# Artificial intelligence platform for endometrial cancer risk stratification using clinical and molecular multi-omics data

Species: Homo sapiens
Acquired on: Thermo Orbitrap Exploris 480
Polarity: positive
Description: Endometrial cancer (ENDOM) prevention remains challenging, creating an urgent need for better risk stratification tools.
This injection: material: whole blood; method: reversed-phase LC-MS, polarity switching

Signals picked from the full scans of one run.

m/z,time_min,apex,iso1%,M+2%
570.355,8.25,3.1e7,36,-
400.342,8.26,6.9e7,26,5
688.520,8.27,3.5e7,43,10
86.097,8.29,1.8e7,-,-
478.293,8.30,1.9e8,27,4
644.494,8.30,5.2e7,37,8
500.275,8.30,2.8e7,25,-
74.060,8.30,2.3e7,-,-
337.274,8.30,2.1e7,25,-
955.578,8.30,9.1e6,62,17
460.282,8.30,7.8e6,29,-
118.123,8.32,1.1e8,0,-
132.138,8.32,9.8e7,0,-
116.107,8.32,3.8e7,-,-
146.154,8.32,1.3e7,-,-
528.308,8.32,8.4e6,29,-
119.126,8.32,7.9e6,-,-
570.457,8.32,7.7e6,28,-
102.128,8.33,1.9e8,8,-
88.112,8.33,4.2e7,-,-
600.468,8.34,5.1e7,34,8
508.339,8.34,3.7e7,28,5
605.423,8.34,8.2e6,30,-
133.142,8.34,7.7e6,-,-
426.357,8.35,1.3e8,27,4
568.337,8.36,3.5e7,32,-
546.355,8.37,3.5e8,30,6
570.355,8.37,3.9e7,35,8
1091.703,8.37,9.1e6,53,-
556.442,8.38,6.3e7,33,8
561.397,8.38,8.0e6,42,-
1041.688,8.39,3.7e7,57,18
86.097,8.39,2.0e7,-,-
482.405,8.39,7.1e6,29,-
991.672,8.40,2.8e8,52,18
184.073,8.40,1.5e8,6,-
519.325,8.40,1.5e7,-,-
613.455,8.40,1.1e7,29,-
1015.670,8.40,1.1e7,54,-
110.187,8.40,1.0e7,-,-
1013.654,8.40,7.8e6,59,-
512.415,8.43,5.8e7,31,5
495.389,8.43,8.1e6,-,-
118.123,8.44,1.0e8,-,-
517.371,8.44,9.6e6,38,-
782.569,8.45,1.1e7,-,-
504.308,8.45,9.9e6,-,-
88.112,8.46,4.2e7,-,-
74.060,8.46,2.3e7,-,-
473.344,8.46,1.7e7,28,-
528.308,8.46,1.1e7,-,-
468.389,8.47,4.9e7,28,5
451.363,8.47,1.3e7,43,-
522.355,8.48,1.0e8,31,-
518.321,8.49,5.5e7,-,-
614.458,8.49,6.9e6,-,-
496.339,8.50,2.6e9,27,5
110.187,8.50,3.5e7,-,-
110.298,8.50,2.0e7,-,-
110.409,8.50,6.9e6,-,-
991.672,8.51,9.6e8,55,18
478.329,8.51,3.2e7,25,-
424.363,8.51,1.6e7,23,-
534.296,8.51,9.6e6,26,-
407.336,8.51,9.4e6,31,-
613.455,8.53,2.1e7,-,-
627.471,8.53,1.3e7,47,-
572.371,8.55,7.2e6,-,-
363.310,8.56,3.1e7,25,-
380.337,8.56,1.2e7,34,-
385.292,8.56,1.1e7,-,-
113.077,8.57,7.1e6,-,-
1017.687,8.58,1.8e8,59,19
522.354,8.59,1.5e9,29,5
1043.703,8.59,2.4e8,62,20
544.337,8.59,3.5e7,26,-
504.344,8.59,1.7e7,28,-
639.470,8.59,1.2e7,43,-
115.968,8.59,9.1e6,-,-
653.485,8.59,6.9e6,45,-
102.128,8.60,1.8e8,-,-
454.293,8.60,2.0e7,22,-
319.284,8.61,1.3e7,22,-
118.123,8.62,1.2e8,-,-
116.107,8.62,4.1e7,-,-
540.366,8.66,1.0e7,34,-
480.309,8.67,5.7e7,25,4
86.097,8.67,2.1e7,-,-
339.289,8.67,8.9e6,20,-
848.630,8.67,7.1e6,43,14
548.371,8.68,8.5e7,31,6
116.107,8.70,4.0e7,-,-
804.603,8.70,1.0e7,39,11
480.344,8.71,2.2e8,28,-
732.553,8.71,1.1e7,53,13
975.678,8.71,8.6e6,66,-
502.327,8.71,8.5e6,22,-
784.584,8.72,4.3e7,52,-
760.576,8.74,2.1e7,31,8
119.127,8.74,7.0e6,-,-
